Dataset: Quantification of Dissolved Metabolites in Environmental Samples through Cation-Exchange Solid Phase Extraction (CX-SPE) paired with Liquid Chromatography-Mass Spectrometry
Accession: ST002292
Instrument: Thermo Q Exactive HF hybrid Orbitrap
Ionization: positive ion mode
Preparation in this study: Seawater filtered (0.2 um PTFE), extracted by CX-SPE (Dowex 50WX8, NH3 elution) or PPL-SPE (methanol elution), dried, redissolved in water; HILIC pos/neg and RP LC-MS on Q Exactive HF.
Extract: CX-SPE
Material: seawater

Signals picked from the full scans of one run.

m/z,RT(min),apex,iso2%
60.058,9.17,4.4e5,-
169.072,9.19,6.4e5,4
191.054,9.20,1.7e5,-
141.074,9.22,2.2e5,-
116.071,9.28,1.0e6,-
111.092,9.28,6.1e5,-
70.066,9.28,2.0e5,-
130.098,9.28,1.4e5,-
87.092,9.30,1.7e6,-
73.077,9.30,1.2e6,-
101.071,9.30,8.5e5,-
98.072,9.30,5.6e5,-
85.077,9.30,3.6e5,-
113.108,9.30,2.2e5,-
102.067,9.30,1.6e5,-
114.103,9.30,1.6e5,-
140.082,9.30,1.5e5,-
103.087,9.30,1.5e5,-
123.115,9.33,2.7e6,-
122.109,9.33,6.3e5,-
77.110,9.33,2.8e5,-
121.102,9.33,1.6e5,-
234.077,9.39,5.7e6,-
194.118,9.39,8.2e5,-
250.051,9.39,7.6e5,-
405.200,9.39,1.4e5,-
87.092,9.48,1.6e6,-
212.033,9.53,1.4e5,-
236.073,9.55,2.7e5,-
87.092,9.67,2.3e6,-
73.077,9.67,1.6e6,-
101.071,9.67,1.0e6,-
111.092,9.67,9.0e5,-
98.072,9.67,6.4e5,-
97.077,9.67,6.4e5,-
85.077,9.67,4.8e5,-
141.074,9.67,2.3e5,-
113.108,9.67,2.3e5,-
114.103,9.67,2.0e5,-
130.098,9.67,1.8e5,-
102.067,9.67,1.8e5,-
140.082,9.67,1.7e5,-
129.102,9.67,1.7e5,-
103.087,9.67,1.6e5,-
99.092,9.67,1.5e5,-
127.087,9.67,1.4e5,-
154.098,9.67,1.4e5,-
125.082,9.69,2.3e5,-
106.087,9.69,1.9e5,-
168.077,9.70,1.8e5,-
60.058,9.72,4.6e5,-
64.017,9.75,1.3e5,-
132.102,9.78,1.5e5,-
60.045,9.84,8.7e5,-
89.035,9.91,2.3e5,-
60.058,9.95,4.2e5,-
162.113,10.00,3.4e5,-
120.066,10.02,3.0e5,-
130.047,10.14,8.1e5,5
236.149,10.19,1.1e6,-
60.058,10.21,4.4e5,-
60.058,10.27,4.6e5,-
60.058,10.38,4.4e5,-
62.982,10.46,2.1e5,-
111.069,10.47,1.6e5,-
412.390,10.51,2.2e5,-
87.092,10.55,1.5e6,-
73.077,10.55,9.0e5,-
111.092,10.55,8.4e5,-
101.071,10.55,7.4e5,-
98.072,10.55,4.9e5,-
97.077,10.55,4.8e5,-
85.077,10.55,3.4e5,-
126.103,10.55,2.8e5,-
156.077,10.55,2.7e5,12
102.067,10.55,2.1e5,-
113.108,10.55,2.0e5,-
125.082,10.55,2.0e5,-
114.103,10.55,1.8e5,-
140.082,10.55,1.7e5,-
130.098,10.55,1.7e5,-
129.102,10.55,1.4e5,-
103.087,10.55,1.3e5,-
157.074,10.58,4.4e5,-
60.058,10.70,4.7e5,-
90.056,10.80,4.1e5,-
93.074,10.83,1.9e6,-
147.076,10.83,1.3e5,-
117.114,10.84,1.8e5,-
72.081,10.92,2.6e5,-
60.058,10.97,4.3e5,-
179.074,11.07,2.0e5,-
60.058,11.15,4.6e5,-
130.123,11.15,2.2e5,-
106.050,11.23,3.3e5,-
87.092,11.24,6.6e5,-
87.056,11.24,2.1e5,-
132.077,11.26,5.3e5,-
60.045,11.31,1.0e6,-
60.058,11.31,4.6e5,-
